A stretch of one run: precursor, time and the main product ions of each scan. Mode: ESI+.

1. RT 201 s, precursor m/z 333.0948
46.941 7
57.036 7
60.085 7
67.058 7
85.030 100
86.035 20
87.017 7
88.915 7
92.986 7
98.990 13
103.039 13
144.107 13
145.057 20
200.043 26

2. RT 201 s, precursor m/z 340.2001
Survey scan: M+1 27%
46.065 16
59.062 3
60.046 7
98.980 13
99.980 7
102.056 23
103.058 7
120.081 66
130.058 10
166.092 100
214.954 7
235.134 7
256.970 16
257.974 26

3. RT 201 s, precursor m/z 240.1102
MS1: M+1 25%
41.020 7
42.971 7
45.008 7
48.072 13
51.073 7
52.915 7
59.049 13
73.029 13
98.979 76
99.981 20
138.959 13
206.981 13
212.118 13
240.114 100

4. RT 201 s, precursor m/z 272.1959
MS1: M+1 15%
55.053 3
60.083 6
69.069 4
75.028 6
83.091 6
85.030 100
93.072 3
111.084 4
129.087 3
134.065 3
136.065 11
144.107 4
172.953 3
181.986 3

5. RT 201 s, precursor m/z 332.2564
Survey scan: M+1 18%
60.081 9
69.071 4
85.029 100
86.095 3
103.044 2
135.123 3
144.107 5
145.055 8
153.130 4
255.173 3
332.253 18

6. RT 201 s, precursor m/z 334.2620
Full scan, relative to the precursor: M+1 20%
85.030 100
86.036 40
98.979 40
105.075 20
108.125 20
109.102 20
119.059 20
126.055 20
147.081 40
232.932 40
298.283 40
306.278 40
332.268 40
334.267 40

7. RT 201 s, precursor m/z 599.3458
141.843 50
147.141 50
154.991 50
155.958 50
160.847 50
168.966 50
173.027 50
178.148 50
198.230 50
198.967 50
217.194 50
219.951 50
229.888 50
322.872 100

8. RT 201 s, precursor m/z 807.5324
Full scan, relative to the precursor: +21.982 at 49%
131.966 24
144.087 24
188.902 24
193.944 24
216.147 12
241.241 12
418.173 24
499.214 24
524.866 24
542.046 24
622.579 24
685.097 24
759.123 24
807.532 100

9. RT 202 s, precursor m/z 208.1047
59.013 12
85.002 24
101.059 12
103.893 12
113.003 24
117.021 12
120.086 12
123.067 12
126.027 24
128.073 12
131.049 12
135.084 12
192.146 36
193.150 100

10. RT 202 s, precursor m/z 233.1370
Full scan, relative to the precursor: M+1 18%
56.963 4
58.009 4
59.064 4
77.040 4
78.940 4
79.053 4
85.076 4
98.976 9
160.121 9
170.099 18
187.127 100
193.154 9
208.178 13
233.140 28

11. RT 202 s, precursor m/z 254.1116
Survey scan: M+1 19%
45.033 5
61.029 5
67.049 5
73.029 11
87.048 5
89.059 5
89.943 5
91.057 5
96.040 5
98.982 5
101.060 5
120.083 100
136.083 11
187.127 16

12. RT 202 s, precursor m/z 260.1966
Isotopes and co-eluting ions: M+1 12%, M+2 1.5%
60.082 4
85.030 100

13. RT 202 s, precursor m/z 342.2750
42.943 16
58.067 16
70.063 16
73.083 16
74.098 32
86.095 16
97.092 16
98.976 64
100.972 16
198.979 48
229.158 32
240.993 100
259.006 48
259.973 32

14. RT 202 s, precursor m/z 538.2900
132.082 33
137.046 33
141.023 33
141.835 33
147.870 33
151.159 33
259.944 67
281.059 100
283.065 100
327.983 67
338.970 67
385.288 67
417.053 100
505.119 67

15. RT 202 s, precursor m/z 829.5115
162.015 50
169.793 50
170.886 50
171.014 50
186.123 50
204.972 50
216.205 50
218.941 50
222.113 50
226.912 50
299.980 100
442.393 100
498.021 100
699.310 100

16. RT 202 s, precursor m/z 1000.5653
47.068 25
194.824 50
332.709 50
600.315 50
627.878 50
662.552 50
714.423 100
796.440 50
829.530 50
855.974 50
892.766 50
894.737 50
895.527 50
1000.555 50

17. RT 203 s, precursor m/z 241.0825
98.978 100
118.068 3
154.046 6

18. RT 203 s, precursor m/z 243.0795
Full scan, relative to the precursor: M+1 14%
50.023 7
54.985 7
56.962 7
71.958 7
82.999 7
98.979 100
100.981 13
118.072 13
119.079 13
143.011 26
151.138 13
154.048 13
156.044 41
167.011 13

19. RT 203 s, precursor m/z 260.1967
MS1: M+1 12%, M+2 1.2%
60.082 4
85.032 100

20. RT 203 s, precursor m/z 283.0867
60.084 4
82.031 8
85.030 100
98.978 6
99.082 3
136.064 87
140.078 3
144.104 3
148.066 3
150.059 4
178.077 3
217.088 3
241.993 3
260.193 3

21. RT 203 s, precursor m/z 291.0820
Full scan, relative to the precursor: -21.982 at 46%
159.032 100

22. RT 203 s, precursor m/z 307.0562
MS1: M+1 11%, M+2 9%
46.066 5
57.069 5
84.079 5
85.020 5
136.923 10
159.032 100
170.185 5
175.004 26
180.994 5
185.794 5
225.007 16
231.110 5
246.877 5
284.879 5

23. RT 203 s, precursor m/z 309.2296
40.962 70
46.065 16
50.934 8
59.062 100
61.030 8
92.891 8
111.967 8
122.075 16
133.840 8
134.026 8
170.069 16
188.084 16
205.053 16
227.016 16

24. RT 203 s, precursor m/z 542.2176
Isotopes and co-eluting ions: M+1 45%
47.019 16
91.044 16
127.913 16
128.140 16
138.817 16
184.849 16
209.958 16
223.063 16
227.868 16
262.790 16
274.082 16
291.080 16
465.040 33
542.213 100

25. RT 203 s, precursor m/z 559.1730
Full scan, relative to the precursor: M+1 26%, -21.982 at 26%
159.034 37
291.082 100

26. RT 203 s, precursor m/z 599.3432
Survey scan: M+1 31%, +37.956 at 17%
47.029 5
73.052 5
102.998 11
137.049 5
143.093 5
144.827 5
155.019 5
159.032 27
160.032 5
173.025 11
179.978 5
269.252 11
291.082 100
466.955 11

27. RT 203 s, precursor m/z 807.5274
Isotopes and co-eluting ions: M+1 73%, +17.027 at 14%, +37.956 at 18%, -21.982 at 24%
109.032 100
184.085 100
193.090 50
223.746 50
228.956 50
231.023 50
282.271 50
286.709 50
290.893 50
296.040 50
301.342 50
319.068 50
319.274 50
729.596 100

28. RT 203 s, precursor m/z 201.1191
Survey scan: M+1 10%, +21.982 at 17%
54.987 45
58.997 15
59.965 15
62.985 15
71.956 15
83.007 15
85.030 15
87.939 15
97.078 61
98.978 100
99.981 45
100.966 15
106.967 15
111.054 15

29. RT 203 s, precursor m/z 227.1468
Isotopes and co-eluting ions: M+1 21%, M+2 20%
59.062 50
65.092 25
70.069 25
81.101 25
85.003 25
89.947 25
103.008 50
103.976 50
135.093 100
149.113 50
187.940 50
191.120 50
209.142 50
227.149 50

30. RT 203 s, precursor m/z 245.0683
50.067 5
57.942 5
58.995 9
68.051 9
71.940 5
80.049 23
81.060 5
82.027 9
96.047 9
102.012 9
102.970 26
108.049 14
114.039 23
142.036 100

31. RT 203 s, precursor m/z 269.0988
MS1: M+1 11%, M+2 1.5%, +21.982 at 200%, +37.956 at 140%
137.051 100

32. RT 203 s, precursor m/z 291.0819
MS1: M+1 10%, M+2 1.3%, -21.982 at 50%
137.051 26
159.032 100

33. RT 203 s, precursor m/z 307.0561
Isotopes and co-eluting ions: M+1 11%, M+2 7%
50.059 4
57.914 4
58.067 4
112.851 4
124.936 4
125.099 4
136.829 4
151.057 4
159.034 100
163.016 4
164.996 4
175.005 37
175.882 4
225.011 24

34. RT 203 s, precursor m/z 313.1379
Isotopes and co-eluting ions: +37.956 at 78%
45.046 13
57.007 4
91.060 4
98.989 4
101.042 4
104.032 4
123.077 4
136.070 9
137.049 100
149.002 4
172.207 4
173.090 4
181.017 22
307.012 9

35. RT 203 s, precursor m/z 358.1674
51.975 3
72.082 17
73.087 7
89.110 27
90.105 7
98.976 40
118.130 3
137.048 13
138.051 7
183.006 7
214.965 13
256.973 100
274.987 10
297.963 7

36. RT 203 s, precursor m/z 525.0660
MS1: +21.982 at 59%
90.106 33
118.944 33
214.969 33
223.233 33
252.136 67
256.187 33
256.973 100
281.130 33
287.897 33
305.109 33
333.001 100
345.002 33
351.029 33
465.040 100

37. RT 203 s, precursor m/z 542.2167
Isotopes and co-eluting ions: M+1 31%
155.883 50
166.063 50
185.913 50
204.002 50
213.243 50
225.901 50
235.181 50
305.342 50
320.023 50
332.994 100
338.980 50
370.904 50
371.938 50
399.881 50

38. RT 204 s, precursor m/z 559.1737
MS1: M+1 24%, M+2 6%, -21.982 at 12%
159.032 37
291.080 100

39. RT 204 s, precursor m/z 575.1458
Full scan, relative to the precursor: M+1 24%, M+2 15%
67.890 2
68.926 2
75.084 2
119.915 2
159.032 9
164.174 2
175.007 7
190.078 2
197.926 2
291.080 64
291.730 2
298.961 2
307.053 100
470.939 4

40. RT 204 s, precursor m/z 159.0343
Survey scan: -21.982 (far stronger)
41.919 4
54.986 64
56.969 8
59.059 4
68.971 4
71.956 8
76.929 4
82.049 4
83.022 4
94.076 8
98.978 100
110.038 21
119.041 21
137.046 17

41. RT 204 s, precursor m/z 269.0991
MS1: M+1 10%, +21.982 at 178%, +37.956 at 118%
137.051 100

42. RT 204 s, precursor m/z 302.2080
81.072 4
102.094 42
123.120 14
137.051 100
302.207 3

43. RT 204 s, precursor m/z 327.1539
42.034 5
59.062 100
98.987 4
137.049 4

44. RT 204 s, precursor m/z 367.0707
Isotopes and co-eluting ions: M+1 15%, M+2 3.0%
52.895 4
59.061 36
82.044 4
83.937 4
98.980 13
99.091 17
111.919 4
117.108 4
137.052 24
174.998 31
176.147 13
235.026 100
244.169 17
274.927 9

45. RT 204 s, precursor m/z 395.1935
68.051 3
85.077 12
110.072 7
127.102 100

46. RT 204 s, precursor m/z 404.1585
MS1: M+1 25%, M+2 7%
85.081 3
119.039 3
127.103 14
136.065 100
137.051 90
138.066 3
159.034 3
277.974 3

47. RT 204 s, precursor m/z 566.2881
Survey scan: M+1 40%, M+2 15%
101.073 20
120.083 100
136.067 20
137.051 41
165.106 41
174.068 20
228.140 20
246.158 30
276.147 68
321.155 20
338.163 20
376.203 20
393.218 20
438.697 20

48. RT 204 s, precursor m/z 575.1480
175.017 5
291.850 4
307.056 100
398.775 4
470.929 4
493.013 4

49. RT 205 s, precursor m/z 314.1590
137.051 100

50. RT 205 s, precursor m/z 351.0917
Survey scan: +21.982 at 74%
95.075 2
98.980 5
114.976 2
132.878 2
133.842 2
137.049 100
138.055 2
139.047 2
143.836 2
145.019 2
159.029 5
215.955 5
219.047 19
269.259 5

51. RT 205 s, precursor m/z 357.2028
72.083 100
89.111 64
137.048 14
256.979 3

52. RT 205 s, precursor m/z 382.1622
72.084 5
86.074 5
87.093 5
89.110 5
114.071 100
118.084 5
137.051 61
138.055 5
139.079 3
182.088 25
256.977 5
277.979 5
280.969 5
376.664 5

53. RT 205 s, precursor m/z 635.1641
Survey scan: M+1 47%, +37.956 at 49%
100.004 25
114.068 25
159.859 25
196.802 25
235.024 62
264.317 25
307.046 25
311.053 38
318.920 25
343.063 25
367.068 100
435.750 25
443.091 68
635.168 38

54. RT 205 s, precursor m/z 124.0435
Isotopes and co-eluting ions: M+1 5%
42.034 5
52.018 3
53.040 15
78.037 100
79.045 4
80.052 95
106.031 3
124.045 34

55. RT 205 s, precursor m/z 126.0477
41.007 9
42.034 9
48.917 5
52.019 9
53.042 18
78.036 75
79.043 9
80.054 100
81.044 14
82.050 9
84.996 14
106.028 14
124.043 73
126.045 9

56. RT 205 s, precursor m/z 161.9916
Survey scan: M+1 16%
41.022 21
43.017 25
56.961 25
68.055 25
72.935 21
78.033 25
80.052 50
81.042 25
85.052 25
103.041 25
107.061 75
117.048 25
118.009 25
134.076 100

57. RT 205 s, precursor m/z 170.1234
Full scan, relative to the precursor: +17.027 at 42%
42.033 33
56.049 67
57.072 33
58.065 67
59.066 33
68.054 67
70.067 67
74.062 33
83.060 67
97.049 67
102.059 100
110.074 100
124.090 67
143.061 67

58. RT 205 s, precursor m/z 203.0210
53.082 10
58.996 72
66.088 10
68.086 10
71.057 10
76.045 20
83.000 20
84.998 20
100.026 100
111.005 20
116.021 49
125.009 20
131.066 20
162.095 20

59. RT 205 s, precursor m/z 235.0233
43.018 33
44.008 33
57.075 33
79.035 33
82.032 67
83.087 33
97.079 33
98.977 100
110.076 33
114.064 33
132.978 33
136.060 33
151.134 100
156.074 67

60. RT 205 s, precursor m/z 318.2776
83.031 20
88.082 20
91.100 20
96.081 20
98.977 40
145.072 20
147.069 20
148.087 20
150.081 20
155.029 20
158.991 20
171.078 20
300.264 80
318.280 100

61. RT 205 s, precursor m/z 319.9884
42.009 25
50.064 25
59.994 25
92.123 25
98.979 100
108.996 25
116.075 25
124.145 25
126.003 25
139.012 25
160.979 25
191.033 25
200.090 50
202.011 50

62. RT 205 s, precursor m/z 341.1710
46.066 7
56.050 4
73.078 100
98.987 4
111.062 4
165.070 4
176.016 4
196.952 11
202.121 4
212.984 4
214.964 44
258.981 11
269.044 7
277.741 7

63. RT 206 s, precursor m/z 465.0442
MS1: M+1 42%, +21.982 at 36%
73.080 50
115.010 50
137.049 50
196.950 50
197.165 100
214.966 100
227.261 50
229.915 50
232.930 50
235.006 50
263.009 50
272.958 50
291.970 50
333.011 50

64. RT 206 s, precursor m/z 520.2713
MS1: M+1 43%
44.021 12
75.060 6
89.066 6
101.958 6
159.950 6
161.095 6
171.181 6
190.893 6
204.847 6
221.086 6
229.174 6
234.976 6
244.867 6
252.178 100

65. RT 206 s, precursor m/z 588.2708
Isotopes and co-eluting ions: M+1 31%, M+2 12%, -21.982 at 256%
46.050 50
46.972 50
72.076 50
201.107 50
210.924 50
215.228 50
219.769 100
243.201 50
252.187 50
253.884 50
316.257 50
338.286 50
417.704 50
428.335 50

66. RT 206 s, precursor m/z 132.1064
40.023 86
43.032 86
43.968 100
49.000 100
51.016 86
52.900 86
55.027 86
58.997 100
62.932 100
66.915 100
77.953 100
105.052 100
110.023 100
124.065 100

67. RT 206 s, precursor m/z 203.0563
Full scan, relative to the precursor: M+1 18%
43.016 20
58.994 60
67.950 20
70.063 20
82.997 60
86.996 20
88.079 20
100.026 100
100.992 20
111.007 20
116.022 80
125.017 20
128.952 20
131.127 20

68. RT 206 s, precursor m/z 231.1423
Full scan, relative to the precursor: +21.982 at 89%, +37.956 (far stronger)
43.017 20
72.046 20
81.046 20
86.097 100
91.910 40
99.058 40
100.041 40
112.982 20
114.078 20
132.101 20
138.006 20
148.035 20
157.082 20
201.203 20

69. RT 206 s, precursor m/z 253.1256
71.088 50
84.044 50
96.084 100
98.980 50
100.006 50
118.040 50
125.075 50
128.130 50
128.946 50
134.066 50
139.100 50
140.030 50
144.875 50
151.069 50

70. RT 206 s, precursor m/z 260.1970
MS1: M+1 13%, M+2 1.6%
60.083 5
71.085 4
85.030 100
98.977 17
144.105 2

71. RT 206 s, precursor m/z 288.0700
46.065 7
57.037 7
60.079 14
69.070 7
71.090 14
72.082 14
85.030 100
86.103 14
95.012 7
98.980 21
124.048 7
125.003 14
126.022 7
142.063 7

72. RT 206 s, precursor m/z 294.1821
61.010 50
65.980 50
85.027 100
86.096 50
101.063 50
110.884 50
111.928 50
115.041 50
118.969 50
120.163 50
122.110 50
136.065 50
137.051 50
157.062 100

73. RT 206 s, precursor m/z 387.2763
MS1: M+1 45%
42.923 33
57.063 33
72.082 100
86.099 67
100.957 33
116.048 33
136.067 67
138.071 33
143.158 33
153.194 33
165.008 33
171.152 33
188.030 33
189.126 33

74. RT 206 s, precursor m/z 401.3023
50.002 50
71.952 50
81.970 50
85.025 50
132.915 50
140.936 50
145.967 50
194.961 50
197.025 50
233.138 50
236.205 50
238.941 50
283.180 100
401.307 100

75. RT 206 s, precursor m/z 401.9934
52.009 33
116.041 33
135.854 33
136.041 33
159.032 100
184.035 33
214.182 33
222.056 33
224.836 33
229.095 33
243.964 33
252.066 33
256.929 33
319.987 67

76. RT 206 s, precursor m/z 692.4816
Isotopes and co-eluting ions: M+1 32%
78.043 50
96.926 50
132.027 50
184.075 100
200.904 50
214.783 50
224.221 50
298.958 50
352.106 50
428.387 50
456.172 50
466.201 50
491.914 100
532.552 50

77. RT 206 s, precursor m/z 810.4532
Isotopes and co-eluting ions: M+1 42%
42.025 11
86.099 11
89.066 11
185.998 11
263.734 11
270.706 11
278.210 11
282.287 11
306.310 11
327.232 11
340.798 23
347.114 11
625.516 23
810.449 100

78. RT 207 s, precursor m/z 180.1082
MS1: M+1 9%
45.034 8
55.056 15
56.966 31
57.069 8
60.990 8
70.940 8
93.062 39
94.071 15
108.086 100
120.084 15
134.097 31
135.110 15
165.084 23
180.110 59

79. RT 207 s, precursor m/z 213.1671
44.049 33
59.064 33
70.076 33
84.088 33
96.129 33
98.976 33
108.086 33
111.067 33
112.927 100
113.110 67
125.093 33
146.094 33
149.924 33
152.907 33

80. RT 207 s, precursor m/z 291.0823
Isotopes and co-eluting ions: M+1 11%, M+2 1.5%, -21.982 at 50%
159.032 100

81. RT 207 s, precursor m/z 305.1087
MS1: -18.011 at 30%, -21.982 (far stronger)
46.067 24
67.925 12
69.071 12
83.067 12
97.969 12
105.933 12
148.940 12
159.030 100
182.105 12
214.108 12
222.878 12
278.947 12
287.101 24
296.899 24

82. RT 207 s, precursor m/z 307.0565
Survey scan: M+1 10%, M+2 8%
51.012 25
72.909 25
76.961 25
98.977 25
106.946 25
111.050 25
120.076 25
142.007 25
156.872 25
158.031 25
175.005 100
184.136 25
225.023 50
231.191 25

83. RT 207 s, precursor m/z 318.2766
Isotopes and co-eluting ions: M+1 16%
43.961 20
44.978 20
62.959 20
88.080 20
98.975 20
106.095 20
113.061 20
154.942 20
165.816 20
175.031 20
177.144 20
242.791 40
300.279 40
318.280 100

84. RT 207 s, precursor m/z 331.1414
44.044 33
59.058 33
80.973 33
84.921 33
85.029 33
98.986 100
104.994 33
131.163 33
152.072 33
161.166 33
163.101 33
175.007 67
270.922 100
312.945 67

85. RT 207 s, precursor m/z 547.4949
94.900 50
111.848 50
126.929 50
130.099 50
221.830 50
244.285 50
295.102 50
297.691 50
309.199 50
311.924 50
354.900 50
418.768 50
462.933 100
547.494 100

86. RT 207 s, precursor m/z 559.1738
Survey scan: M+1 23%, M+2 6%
40.991 3
114.140 3
159.036 29
247.104 3
280.882 3
283.202 3
290.193 3
291.079 100
293.027 3
313.071 3
313.773 3
372.198 3
499.097 5
547.477 5

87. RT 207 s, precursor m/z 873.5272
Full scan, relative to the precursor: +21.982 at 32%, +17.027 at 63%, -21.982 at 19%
159.034 46
214.795 15
221.929 15
225.952 15
235.739 15
252.741 15
290.861 15
291.087 96
383.263 30
547.494 100
577.296 30
700.778 30
759.679 30
837.916 30

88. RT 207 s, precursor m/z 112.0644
40.022 50
41.058 43
42.036 43
43.029 100
44.929 50
46.962 43
53.011 50
67.998 50
70.041 100
78.036 50
82.041 50
83.054 50
83.946 50
95.029 50

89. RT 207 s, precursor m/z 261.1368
41.961 8
45.989 8
57.034 16
60.082 16
71.952 16
85.030 40
86.035 32
98.979 100
102.974 16
132.016 24
137.042 16
141.044 16
155.077 16
198.097 16

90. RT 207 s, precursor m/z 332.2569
59.066 12
85.030 35
86.100 12
88.038 12
90.974 12
97.009 12
98.986 23
103.919 12
119.091 12
135.121 35
153.126 12
159.038 100
173.142 12
191.097 12

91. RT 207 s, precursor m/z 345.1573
60.922 33
83.999 33
98.989 33
100.892 33
104.994 100
106.076 67
125.105 33
127.135 33
130.934 33
136.078 100
153.072 33
154.051 33
157.159 67
218.949 67

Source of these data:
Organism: Homo sapiens
Mass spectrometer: ABI Sciex 6600 TripleTOF
Strain: MCF-7
Material: breast cancer cells
Genotype: wild type
Run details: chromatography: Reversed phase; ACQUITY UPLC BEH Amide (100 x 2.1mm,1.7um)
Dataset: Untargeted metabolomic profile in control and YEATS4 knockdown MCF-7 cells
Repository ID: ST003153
